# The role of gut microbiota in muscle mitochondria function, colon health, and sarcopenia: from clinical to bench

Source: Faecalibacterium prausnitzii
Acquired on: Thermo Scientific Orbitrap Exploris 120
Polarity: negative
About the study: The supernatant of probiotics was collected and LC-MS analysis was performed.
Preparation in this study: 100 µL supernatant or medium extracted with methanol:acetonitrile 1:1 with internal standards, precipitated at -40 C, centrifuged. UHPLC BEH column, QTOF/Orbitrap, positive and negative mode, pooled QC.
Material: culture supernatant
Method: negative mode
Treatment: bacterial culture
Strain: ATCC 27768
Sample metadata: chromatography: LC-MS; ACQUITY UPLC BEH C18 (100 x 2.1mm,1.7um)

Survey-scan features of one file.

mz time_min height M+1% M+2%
298.1 3.49 2.3e6 - -
542.2 3.49 1.1e6 - -
564.2 3.49 7.0e5 - -
1091.6 3.49 5.5e5 - -
226.1 3.50 2.4e6 - -
392.1 3.50 9.8e5 - -
403.2 3.50 9.5e5 - -
459.2 3.50 8.1e5 44 -
474.2 3.50 4.9e5 - -
1091.1 3.50 4.8e5 - -
459.7 3.50 2.8e5 - -
321.0 3.50 2.1e5 - -
195.1 3.51 2.0e6 - -
399.2 3.51 1.9e6 15 -
228.1 3.51 1.6e6 - -
119.1 3.51 1.5e6 - -
569.3 3.51 1.3e6 36 -
337.1 3.51 1.0e6 - -
250.1 3.51 1.0e6 - -
472.2 3.51 7.5e5 - -
756.3 3.51 5.2e5 - -
149.0 3.51 4.3e5 - -
264.1 3.51 3.9e5 - -
220.1 3.51 3.8e5 - -
72.0 3.51 3.6e5 - -
573.3 3.51 3.4e5 - -
324.1 3.51 3.1e5 - -
555.2 3.51 2.7e5 - -
356.1 3.52 2.9e6 - -
242.1 3.52 2.0e6 - -
363.1 3.52 1.6e6 - -
534.3 3.52 1.3e6 - -
269.1 3.52 1.2e6 - -
528.3 3.52 1.0e6 - -
378.1 3.52 9.4e5 18 -
705.3 3.52 9.4e5 - -
210.1 3.52 7.8e5 - -
287.1 3.52 6.2e5 - -
624.3 3.52 5.7e5 - -
445.1 3.52 5.6e5 - -
